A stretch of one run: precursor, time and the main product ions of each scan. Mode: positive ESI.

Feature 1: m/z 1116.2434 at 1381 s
262.2097 26
612.6281 69
613.6239 22
614.7114 9
630.6437 100
631.6468 40
792.7366 13
821.7134 9
954.7006 33
955.7844 24
993.2731 11
994.1660 47
1009.3633 20
1010.2017 60
1068.1790 29
1084.1204 13
1099.0492 11
1100.1071 45

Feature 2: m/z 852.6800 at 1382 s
184.0260 100
185.0198 20
186.1038 5
792.6276 16
793.6225 38

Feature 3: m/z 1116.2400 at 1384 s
600.7106 6
612.6587 66
614.6171 10
630.6312 90
771.3024 6
792.7218 14
821.7581 8
905.2159 9
954.7488 39
979.0949 27
993.1722 80
1009.0040 100
1067.2216 46
1081.1689 14
1082.2703 8
1083.2705 7
1098.0387 14
1099.1942 65

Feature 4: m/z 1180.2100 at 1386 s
574.4277 32
585.6131 23
805.8284 25
819.7664 31
881.0398 30
899.8087 21
990.6888 25
1017.5090 31
1050.1008 19
1080.8536 28
1104.9847 28
1120.0654 32
1122.0266 28
1136.1256 20
1136.8151 22
1145.9357 21
1162.1324 100
1163.0205 48

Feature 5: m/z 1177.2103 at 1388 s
323.3322 31
337.2038 42
397.3616 40
573.2684 27
789.9497 33
793.2057 73
852.2087 35
869.7727 44
893.5682 61
900.8447 30
923.9778 25
987.9799 40
1058.6719 100
1090.4680 27
1117.8990 74
1143.1650 29
1150.9971 49
1158.9969 63

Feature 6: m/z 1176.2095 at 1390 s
550.5453 42
792.5602 36
804.8670 49
840.9358 36
848.5304 35
850.8570 66
896.6147 30
983.7567 45
1042.9987 31
1091.6971 45
1092.8171 26
1094.8181 41
1118.0436 48
1119.1271 100
1140.8960 30
1142.2999 50
1159.1162 51
1159.9276 37

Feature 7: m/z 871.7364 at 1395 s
633.4193 12
686.7070 3
687.8986 15
688.5782 100
689.6144 12
811.9771 13
812.6154 51
813.6111 61
835.8074 7
836.8493 4
853.6985 12
854.8359 7

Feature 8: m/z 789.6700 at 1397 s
184.1354 100
185.0275 17
770.7628 16
771.7808 7

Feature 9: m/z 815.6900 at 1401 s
184.0308 100
185.0333 27
186.0836 12
797.6987 31

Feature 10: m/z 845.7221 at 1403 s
184.1077 28
534.8128 11
607.5175 30
623.5180 14
662.5476 15
677.6155 12
683.9839 10
757.0914 9
758.1500 12
786.5606 17
787.8137 18
809.7502 14
815.5414 9
816.5502 100
817.3181 10
827.8211 52
828.5828 10
837.0292 14

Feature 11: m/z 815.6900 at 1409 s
184.0493 100
185.0433 29
186.0464 11
797.7302 28

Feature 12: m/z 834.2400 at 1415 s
149.0450 46
221.0846 65
225.0432 25
239.0952 19
281.0516 50
282.0518 22
283.0485 19
285.0092 21
299.0621 39
301.0595 19
341.0171 21
343.0153 14
355.0705 100
356.0710 45
357.0683 66
359.0290 15
415.0372 18
417.0354 19

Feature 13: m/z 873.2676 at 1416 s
427.3788 5
562.4852 8
574.6536 7
617.2765 11
657.6526 6
689.7780 36
690.7350 25
781.5082 6
785.8682 5
812.9201 23
813.6713 100
814.7668 57
829.7362 9
843.1791 12
843.9204 7
854.8669 16
855.7444 24
856.9252 14

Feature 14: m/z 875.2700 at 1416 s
184.1167 12
441.2645 6
550.2515 6
612.3168 8
634.4689 6
659.5840 7
663.5986 6
691.8450 14
692.6594 9
745.4370 12
809.8533 8
815.6719 100
816.6400 52
829.8597 7
835.8709 8
856.7643 12
857.7798 16
858.6169 11

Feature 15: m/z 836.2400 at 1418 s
146.9819 12
149.0450 15
221.0847 13
223.0809 9
281.0511 13
283.0482 9
299.0616 7
301.0583 8
343.0148 7
355.0702 15
356.0713 13
357.0681 25
358.0687 9
359.0640 6
652.6011 100
653.6048 31
776.5942 37
777.5955 13

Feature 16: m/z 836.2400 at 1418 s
281.0908 6
282.0863 4
283.0399 5
355.0785 15
356.1002 16
357.0995 29
358.0899 15
359.0801 9
431.1007 4
505.1586 5
506.1075 3
507.1554 3
652.6800 5
776.7044 100
777.7094 50
819.2438 6

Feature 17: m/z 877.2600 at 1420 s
184.2241 100
312.2272 16
551.5250 15
596.0909 15
599.7409 18
618.8660 17
631.4473 15
673.4453 27
747.3102 19
817.6280 82
818.6416 86
826.8080 19
835.1268 17
839.5538 15
846.7015 15
848.7006 37
858.7015 25
859.7739 42

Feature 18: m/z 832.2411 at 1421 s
147.0659 7
149.0450 30
167.0554 4
221.0847 46
225.0433 17
239.0952 14
266.9997 8
281.0513 41
285.0100 19
299.0622 33
341.0182 22
344.9767 8
355.0706 100
359.0290 19
400.9850 12
415.0371 24
418.9966 5
429.0892 7

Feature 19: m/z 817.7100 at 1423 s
184.0447 100
185.0497 27
186.0470 11
757.5113 4
761.5607 12
799.7189 19

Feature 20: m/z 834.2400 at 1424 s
149.0452 17
184.0736 100
221.0850 24
223.0803 6
225.0438 8
239.0955 8
281.0514 19
283.0490 8
285.0096 7
299.0624 15
301.0593 6
341.0186 8
343.0177 6
355.0707 36
356.0717 17
357.0682 26
359.0279 8
415.0382 6

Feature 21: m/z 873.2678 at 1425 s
309.1788 7
581.7345 6
689.6980 10
690.6920 17
743.5712 9
785.5605 8
796.8618 12
812.8270 43
813.6541 100
814.7039 56
815.5637 6
829.6530 11
837.7723 9
838.7823 8
843.4665 10
855.0370 24
855.8839 28
856.7982 20

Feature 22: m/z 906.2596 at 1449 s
147.0658 11
149.0451 45
184.0736 28
207.0327 11
221.0847 67
225.0433 36
239.0953 22
266.9995 13
281.0514 50
285.0099 26
299.0621 36
341.0184 77
344.9772 7
355.0706 100
359.0289 62
400.9854 18
415.0372 19
429.0890 33

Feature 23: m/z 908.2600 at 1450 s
149.0451 71
221.0847 95
225.0433 50
239.0951 31
281.0514 57
285.0099 33
299.0621 42
341.0182 81
342.0190 38
343.0168 36
355.0705 100
356.0711 48
357.0682 55
359.0288 62
360.0292 27
361.0270 32
429.0890 25
431.0873 26

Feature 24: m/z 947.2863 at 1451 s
548.5140 29
549.4529 28
574.5235 30
661.4467 21
757.9694 23
837.8970 24
864.8220 39
886.8483 69
887.6954 68
888.8139 39
889.7834 21
910.7908 30
911.7617 44
915.7074 22
917.7277 23
928.8575 100
929.6951 86
930.6752 35

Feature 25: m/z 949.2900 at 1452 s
271.0516 15
309.3620 13
458.2250 15
471.3450 13
574.5666 11
594.4598 11
647.5428 19
766.7857 17
792.4370 19
806.5370 20
835.7828 11
837.7751 31
863.9791 100
864.9487 91
888.7229 19
889.6842 28
911.8524 26
930.9546 23

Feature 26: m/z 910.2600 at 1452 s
149.0451 75
221.0846 100
222.0845 35
223.0811 49
225.0430 57
281.0515 51
283.0487 40
299.0614 33
341.0179 49
342.0180 42
343.0159 74
355.0703 64
356.0710 59
357.0683 97
358.0675 38
359.0306 45
360.0283 33
361.0271 62

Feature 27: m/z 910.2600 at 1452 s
281.0475 8
283.0878 9
341.1150 9
341.9895 9
343.0128 22
344.0633 6
355.0739 30
356.0807 24
357.1089 55
358.0838 19
359.0940 10
429.0948 39
430.1165 48
431.1308 100
432.1238 50
433.1105 43
505.1938 10
893.3485 13

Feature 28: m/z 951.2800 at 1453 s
293.1929 28
339.2683 23
417.2527 21
431.0774 47
577.4064 18
633.8696 25
741.6430 20
832.6857 19
850.7242 24
865.7478 74
866.6234 100
888.7500 22
890.8039 20
891.7788 19
911.5489 31
915.8548 36
933.0032 48
933.8923 94

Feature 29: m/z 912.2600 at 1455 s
149.0450 100
151.0419 43
184.0735 51
221.0847 77
222.0847 37
223.0815 70
225.0432 37
283.0483 49
343.0161 79
344.0153 42
345.0130 44
355.0706 38
356.0711 45
357.0683 99
358.0669 55
359.0622 50
361.0266 65
431.0864 40

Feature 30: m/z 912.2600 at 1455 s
343.0897 24
344.0794 16
355.1774 24
356.0786 23
357.0951 55
358.0609 38
359.0596 41
360.0619 11
429.1033 24
430.1160 34
431.1282 100
432.0819 80
433.0865 99
434.1358 35
435.0655 19
853.7899 12
893.9540 22
895.0972 40

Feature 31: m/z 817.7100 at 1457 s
184.0752 100
185.0613 29
186.0606 10
799.7712 30

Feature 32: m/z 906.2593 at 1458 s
147.0660 11
149.0452 47
184.0737 87
185.0766 8
207.0324 12
221.0849 68
225.0435 38
239.0953 22
266.9996 13
281.0515 52
285.0102 24
299.0623 35
341.0186 80
355.0707 100
359.0291 60
400.9859 18
415.0374 19
429.0897 35

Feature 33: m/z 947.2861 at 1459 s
661.5140 3
815.6909 100
816.6959 21
817.4655 3
854.1864 4
863.7262 4
886.7100 6
887.6948 4
911.9498 7
930.1499 4

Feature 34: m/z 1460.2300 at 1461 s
1146.4828 14
1160.1115 12
1234.9503 44
1248.8854 38
1263.1637 15
1322.5765 26
1323.1890 43
1337.1866 70
1353.0488 25
1370.1678 12
1410.1036 12
1411.2257 100
1425.1073 81
1427.0978 70
1428.1454 8
1442.9319 10
1444.7842 10
1460.2396 24

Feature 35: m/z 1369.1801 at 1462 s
1248.0807 14
1335.5126 20
1336.3104 100
1352.0981 19

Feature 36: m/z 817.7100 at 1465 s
184.1061 100
185.0620 26
186.0480 10
799.7700 30

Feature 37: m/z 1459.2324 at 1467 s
838.6649 5
1160.0931 5
1233.0984 5
1234.0199 20
1248.0989 27
1262.1438 4
1321.2363 10
1322.1071 44
1335.4749 46
1336.1698 100
1351.3718 16
1352.0758 35
1409.4064 15
1410.2174 47
1423.9965 63
1426.3044 9
1441.6223 4
1442.2589 5

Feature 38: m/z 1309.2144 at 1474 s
1115.1859 3
1188.2186 5
1189.1215 25
1277.0140 100
1293.0070 35

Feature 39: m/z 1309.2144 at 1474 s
1100.1873 4
1114.1674 3
1187.2963 6
1188.2676 25
1276.0878 100
1291.1636 5
1292.1576 31

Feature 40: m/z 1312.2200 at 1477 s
1103.0161 4
1116.1637 3
1117.0663 4
1189.0547 3
1190.1459 9
1191.0819 37
1277.5201 4
1279.0133 100
1294.0304 4
1295.0476 45

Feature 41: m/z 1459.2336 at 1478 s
1056.7711 23
1113.9740 20
1147.1808 36
1175.2682 21
1235.1801 37
1248.4080 34
1249.2172 58
1322.6168 44
1323.2333 100
1336.2286 26
1337.1194 48
1385.9855 16
1410.4446 24
1411.2792 31
1425.0376 39
1426.9774 20
1442.2002 28
1443.0101 39

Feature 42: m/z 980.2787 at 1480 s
149.0450 86
221.0847 100
222.0847 23
225.0432 58
239.0954 32
281.0514 100
282.0517 40
285.0096 30
299.0621 76
300.0626 22
341.0182 80
342.0184 42
355.0706 83
356.0709 44
359.0290 69
360.0294 33
415.0370 43
416.0373 27

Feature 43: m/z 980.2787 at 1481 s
147.0658 16
149.0452 70
207.0326 15
221.0849 93
225.0435 55
239.0954 28
266.9999 13
281.0515 100
285.0100 29
299.0623 74
326.9662 10
341.0186 92
344.9770 16
355.0707 88
359.0292 73
400.9854 18
415.0375 44
429.0895 26

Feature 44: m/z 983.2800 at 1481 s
149.0450 99
221.0844 100
222.0851 34
225.0436 63
281.0513 89
282.0517 46
283.0487 41
299.0622 57
300.0628 34
341.0180 68
342.0185 41
343.0171 34
355.0706 47
356.0709 47
357.0687 40
359.0282 42
360.0291 35
361.0272 31

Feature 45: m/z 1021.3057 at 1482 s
460.3139 34
573.6038 31
637.5613 35
654.4443 66
663.4725 63
664.7582 49
673.7584 30
740.4052 100
764.5449 44
852.8239 71
892.6423 31
934.8699 42
945.8022 82
951.1209 38
961.9430 37
963.0943 86
965.1342 77
1004.4634 38

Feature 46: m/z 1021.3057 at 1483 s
231.0907 36
345.1617 28
373.2258 37
479.4480 36
656.5964 26
663.6435 100
687.3483 38
808.4885 33
823.9503 44
839.8253 65
851.8219 27
891.6563 48
920.8299 33
936.6078 43
961.7579 52
964.0290 27
990.7797 27
1003.2262 31

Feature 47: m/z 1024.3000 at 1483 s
487.1895 25
574.6095 32
635.6406 33
660.4771 23
717.8679 49
737.7289 27
759.8743 32
812.7112 23
820.5037 30
839.6419 22
939.6485 60
964.0153 50
966.9769 37
988.7076 32
992.0146 25
1006.2056 100
1007.0007 44
1015.7397 77

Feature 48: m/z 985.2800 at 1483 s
149.0451 100
221.0849 96
222.0853 43
223.0811 47
225.0434 53
281.0515 67
282.0515 54
283.0491 64
299.0620 45
300.0631 35
301.0591 54
341.0182 41
342.0187 43
343.0169 63
355.0708 38
356.0711 46
357.0691 54
361.0266 49

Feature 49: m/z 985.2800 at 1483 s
281.0465 44
282.0352 37
283.0202 61
284.0222 27
356.0912 27
357.0684 46
358.0919 32
429.0486 35
430.1127 66
431.1055 100
432.0740 88
433.1314 47
504.1901 42
505.1334 74
506.1079 87
507.1389 45
508.1030 27
968.2515 46

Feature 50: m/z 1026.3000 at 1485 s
149.0446 77
184.0729 45
201.0222 33
221.0861 44
222.0931 32
225.0442 73
268.8841 27
281.0512 100
285.0081 48
299.0628 93
341.0170 77
355.0709 52
359.0286 80
415.0376 57
418.1262 29
562.5885 30
625.7492 30
1024.0544 28

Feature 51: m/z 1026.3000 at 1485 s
265.0837 11
266.9740 18
281.1197 75
341.0977 63
355.0439 100
415.0304 44
429.1660 87
489.0253 34
503.1407 37
563.1664 24
938.1003 21
963.5295 12
966.1309 21
967.0435 22
968.0429 11
968.8500 11
1007.9266 41
1008.9993 56

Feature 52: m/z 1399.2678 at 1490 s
1101.2117 4
1175.0194 3
1188.1569 6
1189.1466 13
1263.0920 11
1275.5883 13
1277.0330 100
1278.0643 3
1292.5557 15
1293.2094 27
1315.0923 3
1340.1130 3
1351.0182 19
1365.1791 20
1367.0973 3
1382.4310 5
1383.3220 5

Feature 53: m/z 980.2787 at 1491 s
147.0656 18
149.0450 78
207.0327 19
221.0848 93
225.0433 51
239.0954 27
266.9998 14
281.0515 100
285.0098 32
299.0621 76
326.9669 10
341.0181 91
344.9765 19
355.0704 91
359.0287 74
400.9840 15
415.0372 47
429.0890 26

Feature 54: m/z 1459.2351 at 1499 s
370.1207 16
824.3588 12
1019.8510 59
1084.9718 17
1135.1616 16
1168.1738 15
1257.9207 12
1297.5552 19
1348.8562 17
1357.3601 20
1372.2344 24
1373.1310 29
1375.4845 18
1400.2328 26
1424.3214 39
1426.0231 18
1442.2888 100
1451.2668 22

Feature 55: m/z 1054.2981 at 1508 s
147.0654 24
149.0450 81
221.0847 100
225.0432 58
239.0951 25
266.9993 22
281.0512 78
282.0515 29
285.0096 39
299.0625 69
300.0629 22
341.0190 62
342.0188 25
355.0704 93
356.0712 46
359.0287 49
360.0301 21
415.0362 23

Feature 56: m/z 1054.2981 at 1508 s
147.0656 14
149.0449 59
207.0324 12
221.0845 83
225.0430 46
239.0949 25
266.9995 13
281.0512 78
285.0095 33
299.0618 56
326.9660 10
341.0182 54
344.9768 15
355.0704 100
359.0287 46
400.9852 14
415.0372 32
429.0886 11

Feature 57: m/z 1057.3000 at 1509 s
149.0448 85
221.0847 100
222.0845 30
225.0430 53
281.0514 80
282.0524 39
283.0478 27
285.0099 32
299.0622 58
300.0618 26
341.0167 38
342.0174 27
343.0163 26
355.0702 79
356.0704 53
357.0680 42
359.0287 34
360.0297 27

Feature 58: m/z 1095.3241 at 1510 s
403.1223 18
463.3451 29
697.2775 40
751.8118 30
787.7730 100
799.8886 35
812.8326 26
964.0118 22
995.8848 19
1005.2203 19
1035.0627 29
1035.9592 30
1036.8898 41
1062.7981 20
1074.9049 24
1077.4764 36
1078.1360 20
1078.9543 39

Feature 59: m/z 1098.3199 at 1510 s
221.1439 17
648.7635 36
671.4750 18
787.0210 15
814.5403 30
868.5167 32
900.5180 22
902.9506 27
907.2974 26
1011.0596 27
1017.0199 18
1039.8451 20
1040.7795 28
1053.7816 23
1059.7986 34
1067.8425 25
1077.0831 15
1080.3082 100

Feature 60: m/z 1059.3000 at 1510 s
149.0450 100
221.0846 88
222.0846 42
223.0813 50
225.0429 50
281.0512 61
282.0518 44
283.0478 61
299.0623 47
300.0621 33
301.0597 35
341.0171 36
343.0153 40
355.0709 58
356.0717 58
357.0678 80
358.0687 47
361.0272 36

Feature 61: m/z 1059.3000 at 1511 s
281.0160 34
282.0284 25
283.0143 34
355.0654 71
356.0734 74
357.0890 100
358.0826 48
359.0584 26
429.0991 21
430.1237 32
431.0781 56
432.1087 33
433.0815 19
504.1241 22
505.1321 41
506.1534 38
507.1616 18
1042.2754 38

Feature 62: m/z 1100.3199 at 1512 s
281.0983 92
299.1416 19
341.0975 57
355.1048 100
415.2330 33
429.1397 47
503.2782 23
639.4147 19
954.9371 22
997.9208 31
1015.3915 22
1039.8921 41
1041.0994 56
1042.0886 19
1064.6351 31
1074.8831 36
1082.1497 47
1083.1056 56

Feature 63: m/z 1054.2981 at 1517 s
147.0660 15
149.0451 67
221.0845 89
222.0856 18
225.0429 50
239.0948 32
266.9994 18
281.0513 79
282.0510 27
285.0102 34
299.0613 53
341.0172 58
342.0185 23
355.0702 100
356.0697 47
359.0300 34
415.0355 22
416.0388 17

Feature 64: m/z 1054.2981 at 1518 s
147.0658 15
149.0449 48
167.0545 8
207.0319 10
221.0845 81
225.0432 45
239.0952 24
266.9991 15
281.0513 79
285.0099 33
299.0622 56
341.0182 52
344.9785 10
355.0704 100
359.0285 40
400.9844 19
415.0378 33
429.0887 10

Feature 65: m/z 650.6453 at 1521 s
632.7109 100

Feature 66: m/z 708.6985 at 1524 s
311.3139 7
411.4191 12
523.4771 8
526.4625 10
607.4636 8
621.3546 9
632.7043 55
648.6290 9
649.6658 11
650.6622 100
651.5986 8
663.3442 69
664.3983 13
672.5900 8
673.5665 12
690.6285 82
691.5134 41
692.6963 7

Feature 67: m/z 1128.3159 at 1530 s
147.0657 21
149.0450 79
221.0846 100
225.0432 69
239.0952 31
266.9996 20
281.0513 90
282.0517 26
285.0098 47
299.0620 58
341.0182 77
342.0184 29
355.0703 85
356.0712 38
359.0289 60
360.0289 27
400.9850 23
415.0371 22

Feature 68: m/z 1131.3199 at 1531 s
149.0451 81
221.0848 100
222.0853 32
225.0435 66
239.0954 34
281.0515 72
282.0522 34
285.0099 36
299.0623 51
300.0628 25
341.0182 60
342.0189 37
343.0163 24
355.0707 73
356.0710 46
357.0687 38
359.0290 49
360.0289 29

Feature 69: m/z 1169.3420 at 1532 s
752.5439 51
854.4212 39
912.0836 91
916.5833 34
925.1273 57
1001.1695 100
1022.3745 42
1084.8453 48
1113.0673 82
1113.7455 23
1127.5526 28
1152.1350 60

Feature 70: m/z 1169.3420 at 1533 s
563.7846 72
566.6272 28
673.4308 18
773.5789 76
825.7601 31
881.9674 57
913.2635 18
963.7281 41
1001.6338 22
1036.3070 44
1079.6418 17
1084.9944 30
1107.4639 33
1118.8966 16
1130.7217 15
1151.0757 100
1152.0480 35
1152.6996 34

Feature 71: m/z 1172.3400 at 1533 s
604.3993 91
711.6130 24
719.7663 100
747.9431 66
766.8938 51
776.5632 29
836.5863 20
859.8455 78
883.5177 67
914.1031 25
920.8402 51
944.9697 44
1040.0355 63
1082.0740 18
1087.4390 36
1112.5593 57
1133.1879 48
1154.3370 67

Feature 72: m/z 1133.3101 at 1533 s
149.0450 92
221.0843 100
223.0807 40
225.0433 57
239.0961 37
281.0512 70
282.0523 41
283.0488 44
285.0091 40
299.0619 57
300.0610 37
301.0594 37
342.0186 38
355.0706 52
356.0710 46
357.0671 67
359.0286 39
361.0276 49

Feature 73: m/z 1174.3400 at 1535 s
280.8788 38
354.2590 42
355.2496 46
576.6973 45
828.7048 47
838.7177 38
892.7803 48
921.8251 100
960.7377 37
1042.5385 35
1060.2346 52
1062.6429 63
1072.7117 53
1076.5204 38
1110.9908 39
1113.9037 77
1115.1470 48
1133.7584 79

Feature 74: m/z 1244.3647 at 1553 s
451.2300 5
896.0067 10
896.8224 26
949.9365 5
959.0464 7
1063.5245 5
1159.9196 13
1160.7975 8
1181.9824 6
1185.0092 24
1187.0701 12
1187.7441 10
1200.9375 8
1209.2858 16
1214.6757 6
1227.1193 100
1228.0724 38
1236.8351 7

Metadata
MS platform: LTQ Velos ETD
Sample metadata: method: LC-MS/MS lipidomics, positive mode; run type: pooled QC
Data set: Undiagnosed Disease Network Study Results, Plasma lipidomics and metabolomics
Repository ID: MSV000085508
